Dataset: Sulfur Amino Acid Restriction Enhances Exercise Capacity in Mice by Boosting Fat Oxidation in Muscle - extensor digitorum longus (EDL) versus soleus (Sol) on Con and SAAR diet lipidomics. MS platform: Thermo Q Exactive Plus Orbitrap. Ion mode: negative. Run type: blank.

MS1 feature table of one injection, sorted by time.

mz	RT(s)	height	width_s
396.093	544	2.3e4	9
224.028	544	2.2e4	10
353.232	544	2.0e4	16
225.025	544	1.4e4	7
321.814	544	1.1e4	25
367.322	545	5.0e4	16
461.267	545	4.4e4	13
228.161	545	1.4e4	37
398.090	545	1.2e4	9
263.940	545	1.1e4	13
339.928	545	9.1e3	10
488.287	547	3.5e4	13
437.364	547	2.9e4	34
457.318	547	1.4e4	9
425.291	547	1.4e4	34
357.156	547	1.1e4	24
566.894	547	9.6e3	12
583.459	548	1.5e4	43
263.994	548	1.4e4	98
351.291	548	1.3e4	7
625.469	548	1.0e4	25
241.002	548	1.0e4	10
455.375	550	3.1e4	24
384.943	550	1.6e4	118
241.072	550	1.4e4	7
465.395	550	1.2e4	9
449.364	550	1.2e4	16
439.380	551	5.0e4	15
235.979	551	1.2e4	39
221.889	551	1.2e4	24
293.140	551	1.1e4	39
597.474	551	1.1e4	9
581.443	551	1.1e4	12
469.390	553	4.7e4	18
448.320	553	4.2e4	12
553.448	553	1.8e4	57
405.268	553	1.7e4	9
257.953	553	1.3e4	31
312.884	553	1.2e4	15
467.854	553	1.1e4	18
383.354	554	4.6e4	12
453.395	554	3.0e4	16
488.151	554	1.3e4	27
219.892	554	1.0e4	7
483.406	556	3.1e4	24
495.406	556	2.6e4	25
213.883	556	2.0e4	149
295.190	556	1.3e4	15
403.197	556	1.2e4	43
595.459	556	1.2e4	42
245.984	556	1.1e4	19
444.910	556	1.1e4	36
236.871	556	9.2e3	10
471.333	557	3.6e4	12
379.322	557	3.5e4	16
280.958	557	2.7e4	153
527.256	557	1.1e4	21
503.230	557	1.0e4	34
307.157	557	1.0e4	15
731.608	559	4.6e4	12
445.318	559	1.2e4	6
441.359	559	1.2e4	15
355.177	559	1.2e4	36
758.628	560	4.2e4	10
297.186	560	2.3e4	9
484.410	560	1.3e4	9
454.354	560	1.2e4	6
314.928	560	1.2e4	42
493.390	560	1.1e4	9
267.144	560	9.2e3	12
542.179	561	2.8e4	9
544.176	561	2.6e4	10
331.140	561	1.6e4	61
341.207	561	1.2e4	18
290.874	561	1.1e4	19
222.077	561	9.8e3	12
437.268	563	4.8e4	13
275.202	563	2.2e4	7
857.627	563	1.5e4	9
463.342	563	1.4e4	7
609.474	563	1.4e4	19
357.265	563	1.2e4	9
357.156	563	1.1e4	9
440.949	563	1.0e4	18
541.447	563	1.0e4	10
301.817	563	1.0e4	12
239.068	563	9.4e3	10
430.328	564	2.7e4	9
538.210	564	1.5e4	9
458.086	564	1.5e4	6
288.877	564	1.4e4	68
383.168	564	1.2e4	15
245.140	564	1.1e4	12
441.252	564	9.8e3	15
275.150	564	9.6e3	32
536.214	566	2.6e4	9
403.310	566	2.2e4	9
413.155	566	2.0e4	118
282.841	566	1.3e4	61
314.881	566	1.1e4	9
206.906	566	9.9e3	19
313.275	567	2.5e4	29
554.878	567	1.3e4	21
554.284	567	1.1e4	34
369.301	569	5.7e4	13
567.464	569	2.0e4	50
316.880	569	1.2e4	50
514.375	569	1.2e4	9
695.313	570	3.9e4	9
397.369	570	3.1e4	10
401.291	570	1.9e4	19
488.151	570	1.7e4	29
535.437	570	1.7e4	22
329.849	570	1.6e4	105
336.910	570	1.2e4	31
221.889	570	1.2e4	25
511.864	570	1.2e4	9
225.799	570	1.1e4	31
313.838	570	1.1e4	22
201.150	570	1.1e4	28
331.177	570	1.1e4	13
251.202	572	4.3e4	15
497.422	572	1.4e4	26
343.140	572	1.1e4	36
381.205	573	5.8e4	9
383.317	573	5.1e4	13
462.041	573	3.6e4	9
460.043	573	3.1e4	9
349.275	573	1.7e4	9
511.401	573	1.5e4	21
323.221	573	1.4e4	9
443.302	575	2.1e4	12
311.151	575	2.0e4	89
257.948	575	1.6e4	24
331.846	575	1.5e4	63
200.950	575	1.5e4	16
587.290	575	1.4e4	6
490.148	575	1.4e4	59
371.171	575	1.2e4	28
203.023	575	1.0e4	18
585.365	576	1.7e4	21
445.244	576	1.2e4	16
304.935	576	1.0e4	15
291.160	576	9.4e3	9
539.432	578	4.7e4	16
241.072	578	1.2e4	7
229.072	578	1.1e4	23
590.146	578	9.9e3	9
506.291	579	6.0e4	12
571.386	579	3.4e4	22
473.312	579	2.7e4	16
237.871	579	1.8e4	121
336.899	579	1.6e4	101
479.255	579	1.5e4	68
329.234	579	1.4e4	25
474.081	579	1.3e4	9
343.213	579	1.1e4	27
457.318	581	5.7e4	13
214.145	581	2.4e4	37
433.260	581	2.1e4	10
466.284	581	1.9e4	15
427.343	581	1.3e4	7
233.191	581	1.2e4	12
579.394	581	1.1e4	16
509.421	582	5.7e4	22
325.239	582	5.0e4	15
572.417	582	1.7e4	15
455.166	582	1.3e4	100
301.826	582	1.2e4	32
253.181	582	1.1e4	13
748.586	583	3.4e4	13
531.430	583	3.0e4	9
721.563	583	2.3e4	12
550.159	583	1.7e4	72
498.171	583	1.3e4	32
646.955	583	1.3e4	21
454.018	583	1.1e4	20
555.476	585	5.6e4	10
558.450	585	4.2e4	10
481.427	585	4.2e4	13
469.354	585	2.4e4	15
255.953	585	1.9e4	69
631.506	585	1.7e4	6
609.474	585	1.6e4	30
410.163	585	1.3e4	10
458.321	585	1.2e4	7
511.864	585	9.9e3	9
351.291	586	3.3e4	17
313.079	586	2.5e4	9
675.990	586	2.0e4	99
645.131	586	1.9e4	6
412.162	586	1.8e4	124
297.047	586	1.8e4	6
241.002	586	1.4e4	35
705.962	586	1.4e4	31
460.082	586	1.3e4	9
692.961	586	1.2e4	38
333.800	586	1.2e4	74
740.618	588	2.3e4	10
257.240	588	1.6e4	16
